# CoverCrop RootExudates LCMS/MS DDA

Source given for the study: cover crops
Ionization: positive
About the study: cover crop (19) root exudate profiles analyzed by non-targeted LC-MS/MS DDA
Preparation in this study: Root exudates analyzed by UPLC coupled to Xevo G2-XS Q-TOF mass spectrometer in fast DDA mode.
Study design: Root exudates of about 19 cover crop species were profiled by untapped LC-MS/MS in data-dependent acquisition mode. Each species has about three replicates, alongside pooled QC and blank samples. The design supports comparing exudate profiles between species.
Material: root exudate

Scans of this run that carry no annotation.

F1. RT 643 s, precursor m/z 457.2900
Mass:
97.038 217.106 275.113 276.118 276.136 345.142 357.187 358.209 399.308 416.334
norm. int.:
4 4 100 8 6 4 5 4 10 5

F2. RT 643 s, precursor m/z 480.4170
Mass:
110.061 128.067 128.075 160.060 184.087 189.095 191.117 227.145 318.171 398.362
norm. int.:
68 80 41 36 30 38 38 34 35 100

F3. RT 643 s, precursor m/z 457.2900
Mass:
167.086 179.103 255.163 275.110 287.201 334.852 360.304 417.286 422.270 439.218
norm. int.:
4 4 9 100 5 8 5 8 6 5

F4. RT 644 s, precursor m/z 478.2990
Mass:
89.067 156.056 156.066 195.129 318.173 319.172 367.137 367.154 396.327 437.305
norm. int.:
36 100 39 35 70 47 77 44 39 42

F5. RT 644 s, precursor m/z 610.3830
Mass:
89.066 123.087 197.162 301.087 385.186 466.285 473.342 490.728 491.120 570.359
norm. int.:
48 32 45 41 49 54 100 34 40 45

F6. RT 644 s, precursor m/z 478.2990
Mass:
59.051 156.058 231.139 302.209 317.170 318.164 367.122 367.150 373.243 478.304
norm. int.:
51 38 32 46 37 86 57 100 34 29

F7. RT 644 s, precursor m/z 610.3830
Mass:
89.058 269.232 363.391 405.185 412.319 473.338 549.987 588.359 592.377 592.414
norm. int.:
58 47 42 48 52 100 45 60 48 43

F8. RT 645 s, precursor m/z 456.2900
Mass:
101.102 117.091 255.156 275.114 368.709 371.205 399.313 415.285 416.265 416.289
norm. int.:
16 12 14 100 10 14 17 12 10 10

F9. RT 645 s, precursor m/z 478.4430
Mass:
117.092 155.112 156.057 157.063 318.153 318.165 318.176 367.136 439.273 478.442
norm. int.:
3 3 4 5 4 7 3 5 3 100

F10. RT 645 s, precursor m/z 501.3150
Mass:
135.079 195.095 195.105 277.077 319.138 320.139 379.162 389.207 403.392 484.395
norm. int.:
6 5 6 8 25 6 100 13 6 6

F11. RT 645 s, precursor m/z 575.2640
Mass:
217.114 263.139 455.336
norm. int.:
42 48 100

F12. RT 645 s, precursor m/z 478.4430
Mass:
69.072 155.109 156.058 156.111 205.034 317.157 318.153 318.169 417.367 478.443
norm. int.:
3 2 2 2 6 2 5 5 3 100
